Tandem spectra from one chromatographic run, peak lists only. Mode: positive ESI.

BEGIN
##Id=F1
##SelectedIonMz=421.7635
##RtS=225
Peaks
247.0915 : 26
229.0810 : 13
227.1816 : 8
211.1015 : 18
199.1851 : 9
150.0668 : 11
149.0633 : 100
105.0360 : 25
86.0991 : 12
84.0465 : 6
END

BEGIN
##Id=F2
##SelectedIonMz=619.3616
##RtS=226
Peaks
558.0289 : 32
541.0197 : 9
540.0180 : 100
477.9997 : 36
476.0048 : 21
455.9990 : 16
415.9843 : 12
413.9860 : 11
393.9794 : 20
199.1487 : 10
END

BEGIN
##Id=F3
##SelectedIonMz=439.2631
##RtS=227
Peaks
437.2598 : 10
301.1022 : 5
283.0338 : 5
233.0835 : 100
231.1029 : 8
181.0548 : 3
133.0881 : 11
105.0368 : 4
102.0696 : 4
89.0621 : 13
END

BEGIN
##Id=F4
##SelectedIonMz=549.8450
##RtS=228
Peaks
339.1201 : 3
338.1161 : 21
337.1127 : 100
263.1443 : 8
234.0882 : 3
233.0839 : 15
197.1351 : 3
169.1387 : 2
END

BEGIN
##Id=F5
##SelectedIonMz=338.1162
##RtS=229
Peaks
338.1186 : 100
336.1943 : 63
335.1908 : 28
267.0591 : 28
215.0272 : 87
197.0158 : 47
179.0038 : 31
149.0655 : 23
111.0830 : 25
105.0348 : 70
END

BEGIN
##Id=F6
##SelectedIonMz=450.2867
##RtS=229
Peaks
275.0872 : 22
257.0792 : 22
233.0866 : 25
215.0274 : 14
177.1147 : 17
133.0893 : 100
124.0840 : 18
102.0698 : 28
89.0622 : 67
80.0569 : 22
END

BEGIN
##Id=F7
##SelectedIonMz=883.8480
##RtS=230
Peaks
862.4991 : 99
729.4224 : 88
589.3356 : 73
572.8460 : 69
572.3439 : 100
280.1726 : 93
205.1236 : 87
199.1857 : 71
183.1538 : 64
169.1378 : 67
END

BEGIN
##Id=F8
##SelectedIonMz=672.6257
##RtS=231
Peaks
266.1316 : 15
227.1803 : 45
200.1875 : 16
199.1857 : 100
183.1545 : 16
169.1379 : 21
136.0798 : 41
120.0837 : 18
110.0741 : 52
86.0992 : 62
END

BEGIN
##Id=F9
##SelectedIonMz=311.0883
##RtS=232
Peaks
311.0884 : 18
245.1091 : 11
218.0284 : 7
173.0622 : 8
156.0807 : 100
156.0152 : 40
155.0724 : 8
154.0649 : 11
108.0470 : 39
92.0521 : 22
END

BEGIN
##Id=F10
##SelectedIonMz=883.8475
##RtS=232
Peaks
862.4980 : 86
729.4214 : 75
572.3446 : 100
448.2404 : 67
280.1724 : 89
227.1804 : 71
205.1231 : 88
199.1855 : 73
183.1536 : 71
169.1379 : 72
END

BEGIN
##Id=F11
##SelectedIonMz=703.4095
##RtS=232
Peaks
676.4553 : 42
505.2437 : 100
480.3298 : 49
367.2426 : 88
279.1442 : 59
268.1724 : 91
227.1082 : 47
226.1246 : 57
169.1015 : 63
166.0575 : 63
END

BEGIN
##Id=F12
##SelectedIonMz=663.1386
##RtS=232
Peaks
351.2192 : 83
351.1855 : 100
311.0879 : 33
280.1722 : 31
235.0982 : 60
199.1859 : 39
183.1535 : 39
136.0794 : 92
110.0738 : 30
86.0990 : 37
END

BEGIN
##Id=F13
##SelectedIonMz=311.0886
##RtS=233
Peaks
311.0888 : 16
245.1093 : 11
218.0286 : 8
173.0623 : 8
156.0807 : 100
156.0154 : 40
155.0724 : 8
154.0649 : 10
108.0470 : 39
92.0519 : 22
END

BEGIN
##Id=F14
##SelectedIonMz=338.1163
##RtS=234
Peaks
338.1152 : 20
336.1940 : 30
311.0900 : 16
285.0703 : 19
267.0615 : 14
215.0291 : 100
197.0178 : 50
179.0057 : 29
160.9966 : 15
105.0361 : 12
END

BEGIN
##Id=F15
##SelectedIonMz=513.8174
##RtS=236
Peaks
305.1457 : 22
233.0832 : 26
211.1751 : 45
193.1646 : 60
177.1168 : 45
135.1201 : 62
133.0892 : 100
109.1042 : 31
102.0705 : 22
89.0624 : 77
END

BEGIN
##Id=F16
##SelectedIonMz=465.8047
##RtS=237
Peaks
461.2979 : 50
251.1562 : 100
223.1609 : 87
211.1497 : 71
183.1538 : 64
178.1383 : 22
147.0804 : 80
130.0527 : 96
110.0746 : 66
86.0988 : 32
END

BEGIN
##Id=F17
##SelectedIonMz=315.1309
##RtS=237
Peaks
187.1160 : 4
150.0669 : 8
149.0635 : 100
147.0839 : 5
145.0690 : 3
133.0686 : 11
108.0559 : 2
107.0520 : 46
106.0389 : 3
105.0363 : 40
END

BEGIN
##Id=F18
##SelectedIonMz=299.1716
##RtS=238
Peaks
227.1352 : 12
215.0266 : 10
163.1169 : 14
149.0667 : 8
147.0851 : 7
135.1218 : 15
133.0680 : 16
107.0521 : 100
105.0346 : 14
93.0720 : 7
END

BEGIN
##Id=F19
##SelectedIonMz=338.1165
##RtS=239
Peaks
338.1162 : 100
336.1948 : 23
319.1993 : 26
285.0733 : 24
277.1044 : 37
275.0651 : 45
267.0630 : 23
215.0279 : 57
179.0062 : 27
105.0370 : 48
END

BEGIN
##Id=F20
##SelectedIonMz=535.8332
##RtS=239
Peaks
337.1146 : 17
325.1672 : 16
325.1334 : 69
177.1176 : 59
133.0898 : 100
124.0840 : 29
102.0702 : 29
89.0620 : 72
87.0463 : 16
73.0313 : 21
END

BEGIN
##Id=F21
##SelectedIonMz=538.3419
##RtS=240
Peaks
337.1113 : 31
325.1364 : 43
177.1157 : 49
134.0922 : 16
133.0888 : 97
124.0848 : 45
102.0705 : 38
89.0628 : 100
87.0464 : 21
80.0574 : 21
END

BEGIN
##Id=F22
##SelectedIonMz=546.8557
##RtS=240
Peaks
545.3017 : 3
339.1207 : 3
338.1168 : 18
337.1134 : 100
335.1917 : 3
233.0846 : 16
177.1160 : 7
133.0898 : 17
102.0705 : 3
89.0624 : 8
END

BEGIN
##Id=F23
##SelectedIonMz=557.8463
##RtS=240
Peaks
555.2060 : 12
277.1033 : 32
259.0937 : 25
221.1431 : 24
177.1167 : 45
166.0953 : 13
155.1035 : 12
144.0806 : 20
133.0891 : 100
89.0622 : 58
END

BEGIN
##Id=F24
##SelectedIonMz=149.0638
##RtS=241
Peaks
149.0643 : 18
106.0426 : 8
105.0381 : 100
103.0570 : 4
95.0516 : 31
77.0410 : 28
END

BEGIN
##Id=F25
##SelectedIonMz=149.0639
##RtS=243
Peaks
149.0646 : 17
106.0411 : 13
105.0378 : 100
96.0529 : 3
95.0521 : 40
78.0474 : 3
77.0417 : 28
END

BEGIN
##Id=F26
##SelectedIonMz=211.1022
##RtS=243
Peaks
150.0670 : 3
149.0636 : 53
106.0399 : 6
105.0369 : 100
95.0517 : 12
77.0411 : 6
END

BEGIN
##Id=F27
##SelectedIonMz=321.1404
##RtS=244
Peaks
321.1401 : 100
306.2168 : 4
305.1801 : 7
259.0965 : 3
215.0346 : 5
197.0146 : 4
153.0984 : 3
107.0873 : 3
105.0368 : 9
95.0539 : 3
END

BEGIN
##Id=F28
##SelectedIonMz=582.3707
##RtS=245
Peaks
337.1130 : 35
317.1231 : 12
267.1640 : 38
177.1178 : 41
146.0975 : 22
133.0900 : 100
124.0836 : 21
105.0362 : 11
102.0702 : 24
89.0625 : 91
END

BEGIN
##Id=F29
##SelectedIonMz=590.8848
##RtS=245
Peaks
589.3246 : 15
307.1776 : 27
181.0563 : 15
177.1176 : 49
155.1039 : 17
144.0806 : 15
133.0892 : 100
124.0833 : 27
107.0524 : 27
89.0626 : 63
END

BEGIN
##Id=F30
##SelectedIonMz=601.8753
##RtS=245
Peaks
407.0680 : 21
221.1442 : 15
177.1167 : 55
155.1021 : 13
144.0814 : 25
133.0895 : 100
124.0835 : 13
120.0842 : 19
102.0706 : 22
89.0625 : 73
END

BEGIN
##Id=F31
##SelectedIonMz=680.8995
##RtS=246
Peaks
525.2496 : 37
366.1493 : 19
365.1466 : 100
337.1140 : 50
281.1212 : 27
245.1348 : 33
217.1398 : 45
197.1349 : 23
169.1381 : 23
120.0838 : 47
END

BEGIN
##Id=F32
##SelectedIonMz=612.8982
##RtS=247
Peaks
611.3477 : 22
283.1792 : 26
221.1468 : 15
177.1172 : 48
155.1043 : 14
144.0811 : 14
133.0901 : 100
107.0525 : 15
102.0716 : 14
89.0624 : 69
END

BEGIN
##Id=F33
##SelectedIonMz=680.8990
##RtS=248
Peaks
525.2537 : 7
366.1496 : 22
365.1466 : 100
338.1172 : 9
337.1143 : 48
281.1201 : 7
245.1360 : 7
217.1396 : 11
169.1396 : 6
120.0846 : 8
END

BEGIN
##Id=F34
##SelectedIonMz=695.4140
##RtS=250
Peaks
676.4590 : 57
489.2516 : 76
480.3307 : 73
452.2278 : 41
367.2447 : 82
268.1726 : 100
263.1503 : 43
227.1108 : 90
226.1257 : 84
169.1027 : 51
END

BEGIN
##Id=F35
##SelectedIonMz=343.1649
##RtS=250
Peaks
215.0275 : 6
197.0182 : 4
164.0824 : 8
163.0803 : 99
151.1172 : 4
149.0632 : 6
106.0413 : 11
105.0736 : 5
105.0366 : 100
81.0741 : 4
END

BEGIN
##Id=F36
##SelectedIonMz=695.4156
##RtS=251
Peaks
692.9150 : 50
692.4099 : 74
676.4606 : 45
489.2516 : 61
480.3319 : 59
367.2457 : 88
268.1735 : 87
227.1099 : 100
226.1255 : 85
169.1023 : 52
END

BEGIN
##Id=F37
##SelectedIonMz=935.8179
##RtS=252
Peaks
890.5535 : 33
890.0484 : 60
889.5500 : 57
613.3570 : 32
453.2578 : 36
414.2470 : 99
354.1873 : 100
323.1806 : 43
226.1248 : 67
218.1199 : 47
END

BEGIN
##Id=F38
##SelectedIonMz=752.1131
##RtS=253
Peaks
573.3405 : 100
507.2386 : 54
456.2767 : 44
245.1357 : 34
226.1613 : 57
226.1250 : 55
217.1398 : 54
197.1339 : 44
169.1384 : 42
129.1059 : 36
END

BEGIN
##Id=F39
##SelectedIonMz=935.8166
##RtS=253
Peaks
890.5493 : 36
890.0505 : 60
889.5455 : 62
613.3555 : 32
453.2587 : 39
414.2468 : 93
354.1867 : 100
323.1809 : 46
226.1252 : 66
218.1199 : 47
END

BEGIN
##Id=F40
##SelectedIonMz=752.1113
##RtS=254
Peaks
573.3399 : 100
507.2375 : 63
456.2793 : 39
245.1360 : 51
226.1602 : 76
226.1235 : 51
217.1393 : 59
197.1343 : 59
169.1384 : 47
129.1060 : 45
END

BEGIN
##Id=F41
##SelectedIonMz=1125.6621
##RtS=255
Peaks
1125.6627 : 42
1045.6158 : 46
1044.6115 : 89
763.4321 : 48
735.9344 : 34
735.4333 : 43
426.2456 : 28
227.1814 : 100
199.1857 : 84
86.0991 : 28
END

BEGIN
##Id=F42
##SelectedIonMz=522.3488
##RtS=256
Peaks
376.2094 : 25
364.2441 : 66
260.1678 : 23
251.1573 : 100
223.1614 : 20
211.1502 : 48
183.1552 : 32
166.0663 : 22
147.0806 : 74
130.0537 : 62
END

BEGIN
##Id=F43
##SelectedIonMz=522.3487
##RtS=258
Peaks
376.2083 : 29
364.2450 : 71
260.1682 : 21
251.1569 : 100
223.1608 : 22
211.1503 : 44
183.1544 : 35
166.0656 : 24
147.0810 : 79
130.0534 : 63
END

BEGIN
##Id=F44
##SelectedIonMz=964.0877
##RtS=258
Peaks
890.0482 : 38
889.5472 : 34
453.2578 : 31
414.2455 : 100
354.1869 : 93
323.1808 : 33
298.2211 : 31
226.1251 : 54
218.1197 : 37
185.1332 : 45
END

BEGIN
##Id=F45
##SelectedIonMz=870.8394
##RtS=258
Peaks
836.5471 : 100
634.8666 : 47
507.2383 : 93
245.1352 : 48
227.1814 : 51
226.1252 : 75
217.1393 : 53
197.1336 : 73
169.1381 : 60
133.0648 : 83
END

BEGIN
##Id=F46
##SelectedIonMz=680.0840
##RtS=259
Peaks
507.2359 : 47
365.1451 : 100
357.2592 : 90
245.1350 : 45
226.1613 : 64
226.1242 : 62
217.1388 : 54
197.1341 : 55
169.1383 : 55
129.1056 : 72
END

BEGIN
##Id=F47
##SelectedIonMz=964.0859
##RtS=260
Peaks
890.0504 : 36
889.5438 : 44
453.2583 : 35
414.2457 : 100
354.1870 : 96
323.1793 : 42
298.2210 : 34
226.1247 : 67
218.1191 : 48
185.1333 : 54
END

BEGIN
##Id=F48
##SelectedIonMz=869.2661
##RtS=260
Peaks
862.5023 : 53
572.3461 : 49
280.1733 : 78
227.1813 : 100
205.1248 : 70
199.1860 : 85
183.1540 : 44
169.1385 : 52
136.0796 : 46
86.0989 : 50
END

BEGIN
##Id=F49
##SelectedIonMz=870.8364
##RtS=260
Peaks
862.4999 : 49
729.4232 : 47
572.3466 : 54
280.1735 : 66
227.1817 : 100
205.1238 : 78
199.1854 : 86
183.1539 : 52
169.1377 : 46
136.0792 : 51
END

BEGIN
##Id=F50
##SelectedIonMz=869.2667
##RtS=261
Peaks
862.5004 : 45
729.4231 : 44
572.3463 : 43
448.2421 : 42
280.1746 : 63
227.1819 : 100
205.1241 : 69
199.1856 : 85
136.0794 : 59
86.0993 : 44
END

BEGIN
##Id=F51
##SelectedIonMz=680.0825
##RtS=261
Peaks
507.2388 : 12
366.1487 : 26
365.1452 : 100
357.2598 : 14
338.1164 : 11
337.1136 : 60
335.1920 : 11
226.1254 : 10
217.1390 : 12
129.1050 : 12
END

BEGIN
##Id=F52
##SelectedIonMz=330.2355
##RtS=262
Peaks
209.1221 : 12
150.0660 : 5
149.0639 : 100
131.0897 : 3
127.1141 : 3
125.0633 : 5
105.0365 : 25
END

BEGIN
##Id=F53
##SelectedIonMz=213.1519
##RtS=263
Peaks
150.0676 : 5
149.0642 : 46
133.1032 : 3
106.0397 : 9
105.0370 : 100
95.0518 : 16
77.0413 : 7
END

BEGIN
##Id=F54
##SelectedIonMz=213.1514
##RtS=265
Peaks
150.0661 : 5
149.0636 : 36
133.1037 : 2
107.0879 : 3
106.0396 : 9
105.0362 : 100
95.0521 : 13
77.0416 : 5
END

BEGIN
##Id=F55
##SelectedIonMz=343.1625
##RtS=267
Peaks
215.0285 : 7
209.1228 : 4
164.0826 : 10
163.1164 : 6
163.0801 : 100
159.1204 : 4
123.0831 : 4
106.0404 : 11
105.0362 : 86
95.0506 : 5
END

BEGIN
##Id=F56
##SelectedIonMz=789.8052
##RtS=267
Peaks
687.4269 : 41
686.4246 : 100
512.8198 : 54
507.2372 : 64
245.1339 : 39
226.1605 : 40
226.1241 : 57
217.1388 : 52
197.1331 : 48
169.1372 : 44
END

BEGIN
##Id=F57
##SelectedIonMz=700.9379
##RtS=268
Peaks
574.3846 : 20
377.2039 : 21
376.1996 : 100
364.2432 : 37
324.2353 : 11
279.1440 : 29
251.1559 : 44
211.1492 : 38
183.1532 : 38
166.0581 : 46
END

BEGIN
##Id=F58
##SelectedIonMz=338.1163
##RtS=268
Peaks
338.1147 : 76
336.1945 : 92
335.1953 : 43
333.0926 : 34
253.0222 : 37
215.0307 : 48
197.0176 : 72
179.0049 : 41
167.0730 : 36
105.0360 : 100
END

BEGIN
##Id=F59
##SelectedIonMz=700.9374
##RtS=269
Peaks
574.3825 : 20
377.2027 : 22
376.2000 : 100
364.2429 : 41
324.2356 : 12
279.1441 : 33
251.1561 : 48
211.1489 : 43
183.1543 : 31
166.0583 : 41
END

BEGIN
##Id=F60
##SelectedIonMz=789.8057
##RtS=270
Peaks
687.4292 : 48
686.4230 : 100
513.3126 : 46
512.8174 : 45
507.2350 : 87
245.1348 : 47
226.1598 : 63
226.1235 : 46
217.1396 : 55
197.1338 : 58
END

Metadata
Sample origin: Homo sapiens
Instrument: maXis
Study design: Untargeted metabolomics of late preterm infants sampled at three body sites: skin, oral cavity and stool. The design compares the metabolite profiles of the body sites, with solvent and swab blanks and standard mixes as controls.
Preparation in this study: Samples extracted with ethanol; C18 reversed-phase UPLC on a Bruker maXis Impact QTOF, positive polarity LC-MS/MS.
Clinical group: healthy late preterm infant
Method: C18 RP-UPLC maXis Impact positive mode
Material: oral cavity swab
MassIVE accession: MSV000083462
